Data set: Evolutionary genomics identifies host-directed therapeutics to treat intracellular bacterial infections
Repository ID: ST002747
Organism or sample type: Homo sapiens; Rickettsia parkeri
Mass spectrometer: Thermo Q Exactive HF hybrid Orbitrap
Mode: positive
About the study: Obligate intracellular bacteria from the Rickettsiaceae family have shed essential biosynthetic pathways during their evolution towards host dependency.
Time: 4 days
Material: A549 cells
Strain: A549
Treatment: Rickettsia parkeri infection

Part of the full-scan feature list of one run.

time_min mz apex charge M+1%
6.05 835.668 1.7e6 - -
6.06 804.662 2.7e6 1 60
6.06 1536.156 1.8e6 1 125
6.06 1435.064 1.6e6 1 109
6.07 757.558 9.0e6 - -
6.07 827.668 5.2e6 - -
6.07 768.588 4.9e6 1 59
6.07 1502.170 2.7e6 1 65
6.07 771.387 1.9e6 - -
6.09 934.639 2.5e6 1 69
6.09 818.606 1.1e6 - -
6.09 828.667 3.4e6 - -
6.09 714.543 3.4e6 1 57
6.09 1549.180 1.9e6 - -
6.09 605.551 9.9e5 - -
6.10 782.569 6.2e6 1 51
6.10 1567.212 2.3e6 - -
6.10 720.554 1.6e6 - -
6.10 873.743 1.5e6 - -
6.11 676.528 6.9e6 1 43
6.11 540.535 3.9e6 - -
6.11 820.584 3.2e6 1 58
6.11 772.217 2.6e6 3 120
6.11 1556.231 1.4e6 - -
6.11 1582.240 1.4e6 - -
6.11 1504.191 2.2e6 - -
6.11 706.538 2.2e6 - -
6.11 552.535 1.5e6 - -
6.12 866.654 3.3e6 - -
6.12 830.676 3.2e6 1 43
6.12 1548.248 1.8e6 - -
6.12 774.012 1.7e6 - -
6.12 915.667 1.7e6 - -
6.12 1492.102 1.3e6 1 91
6.13 776.635 3.5e6 - -
6.13 719.577 2.1e6 - -
6.13 541.539 1.2e6 - -
6.13 1446.092 3.1e6 - -
6.13 888.648 2.0e6 - -
6.13 436.255 1.2e6 - -
6.13 1481.207 1.2e6 - -
6.13 746.244 1.1e6 - -
6.14 1530.214 2.4e6 1 98
6.14 1506.212 2.1e6 1 74
6.14 914.664 1.9e6 - -
6.14 1583.214 1.8e6 - -
6.14 862.631 1.5e6 - -
6.14 746.983 1.4e6 - -
6.14 1546.126 1.3e6 - -
6.15 1448.144 1.0e7 1 99
6.15 1584.231 8.2e6 1 96
6.15 1472.108 4.0e6 - -
6.15 808.622 4.0e6 - -
6.15 870.670 1.6e6 - -
6.16 561.524 7.9e6 1 45
6.16 1434.093 3.0e6 1 68
6.16 724.526 1.8e6 1 43
6.16 364.261 1.5e6 - -
6.16 1553.192 1.5e6 - -
6.16 776.580 1.4e6 - -
6.16 889.652 1.2e6 - -
6.16 1480.203 1.1e6 - -
6.16 702.888 9.1e5 - -
6.16 658.541 9.3e6 1 39
6.16 1566.179 4.7e6 1 64
6.17 1501.172 4.4e6 - -
6.17 462.298 3.0e6 1 35
6.17 678.544 2.9e6 1 44
6.17 1437.141 1.2e6 - -
6.17 702.214 9.2e5 - -
6.18 339.289 3.0e6 - -
6.18 480.309 2.6e6 - -
6.18 803.663 2.5e6 - -
6.18 1487.174 2.2e6 1 65
6.18 612.544 2.2e6 - -
6.18 1512.175 1.8e6 - -
6.18 853.680 1.6e6 - -
6.18 1564.168 6.8e6 1 100
6.18 484.282 1.7e6 - -
6.18 1590.184 1.6e6 1 93
6.18 1462.159 1.3e6 - -
6.19 740.559 8.9e6 1 53
6.19 1430.094 6.1e6 1 87
6.19 1484.111 3.5e6 1 83
6.19 608.526 3.0e6 - -
6.19 1447.096 2.6e6 - -
6.19 1538.212 1.6e6 - -
6.19 799.596 1.2e6 - -
6.19 829.679 9.2e5 - -
6.20 846.637 8.2e6 1 53
6.20 1508.206 4.6e6 1 88
6.20 1530.128 1.7e6 - -
6.20 1513.179 1.2e6 - -
6.20 865.651 1.1e7 - -
6.20 1464.136 1.0e7 1 85
6.20 1480.110 8.8e6 1 94
6.20 1574.209 5.6e6 1 109
6.20 684.557 5.4e6 1 46
6.20 746.565 4.2e6 - -
6.20 361.273 1.7e6 - -
6.20 774.543 1.7e6 - -
6.20 629.552 1.5e6 - -
6.21 1522.123 5.0e6 1 86
6.21 611.540 4.2e6 - -
6.21 762.208 1.6e6 3 155
6.21 1554.196 8.7e5 - -
6.22 782.569 6.0e6 - -
6.22 348.201 2.0e6 - -
6.22 1531.127 1.1e6 - -
6.23 301.793 1.1e7 - -
6.23 758.570 9.5e6 1 42
6.23 1498.120 3.4e6 - -
6.23 784.582 3.0e6 - -
6.23 1467.149 2.1e6 - -
6.23 354.285 2.0e6 - -
6.23 890.662 8.2e6 1 61
6.23 587.540 2.2e6 - -
6.23 635.545 2.0e6 - -
6.23 1483.120 2.0e6 - -
6.23 1433.108 1.5e6 - -
6.23 763.797 1.1e6 - -
6.23 914.665 1.1e6 - -
6.24 1532.160 3.5e6 1 116
6.24 1521.199 2.7e6 1 115
6.24 804.589 2.6e6 - -
6.25 550.628 3.4e6 - -
6.25 1573.251 3.3e6 - -
6.25 1572.231 1.9e6 - -
6.25 1492.164 9.0e6 1 69
6.26 301.797 5.9e6 - -
6.26 827.667 2.5e6 1 67
6.26 1588.247 2.2e6 - -
6.26 788.347 1.7e6 - -
6.27 811.599 3.7e6 - -
6.28 789.877 6.6e6 1 53
6.28 1546.211 5.3e6 1 91
6.28 789.730 3.8e6 - -
6.29 789.002 6.6e6 1 47
6.29 1520.183 2.9e6 - -
6.29 890.740 2.4e6 - -
6.29 936.651 2.0e6 - -
6.29 394.314 1.8e6 - -
6.29 799.600 1.6e6 - -
6.29 394.063 1.6e6 - -
6.29 788.259 3.3e6 - -
6.29 394.049 1.9e6 - -
6.29 394.300 1.8e6 - -
6.30 810.599 7.6e6 - -
6.30 794.840 2.4e6 - -
6.30 782.466 2.3e6 - -
6.31 1519.181 4.9e6 - -
6.31 787.340 4.9e6 1 65
6.31 731.577 4.6e6 - -
6.31 889.739 3.8e6 - -
6.31 1581.238 2.8e6 - -
6.31 848.654 8.6e6 1 51
6.31 875.722 4.2e6 1 71
6.31 789.213 4.2e6 3 193
6.31 1545.192 2.6e6 - -
6.31 1523.219 2.1e6 - -
6.33 788.752 4.0e6 - -
6.33 1528.167 3.2e6 1 92
6.33 790.046 2.7e6 - -
6.35 1549.233 4.9e6 - -
6.35 827.636 4.6e6 - -
6.35 846.670 4.0e6 1 56
6.35 630.554 2.3e6 - -
6.35 1566.153 2.2e6 - -
6.35 1526.148 1.6e6 - -
6.35 1554.184 1.4e6 1 147
6.36 1587.252 6.0e6 1 64
6.36 1498.123 4.8e6 1 91
6.36 1574.250 4.0e6 1 70
6.36 852.649 3.2e6 - -
6.36 1510.121 2.1e6 1 88
6.36 791.562 1.9e6 - -
6.36 726.545 1.3e6 - -
6.36 871.690 2.1e6 - -
6.36 857.675 1.6e6 - -
6.37 1531.186 2.2e6 - -
6.37 1556.197 1.6e6 - -
6.37 732.585 1.4e6 - -
6.37 813.294 1.3e6 - -
6.38 634.541 1.1e7 1 45
6.38 629.551 6.7e6 - -
6.38 870.623 4.3e6 1 63
6.38 664.458 2.0e6 - -
6.38 853.650 1.9e6 - -
6.38 815.955 1.4e6 - -
6.38 745.595 1.2e6 - -
6.38 785.624 3.4e6 - -
6.38 767.579 3.0e6 - -
6.38 814.209 1.7e6 - -
6.38 901.738 1.6e6 - -
6.38 808.624 1.3e6 - -
6.39 1568.201 4.6e6 1 103
6.39 1484.919 3.2e6 1 121
6.39 1490.116 2.4e6 1 89
6.39 858.673 1.8e6 - -
6.39 792.555 1.8e6 - -
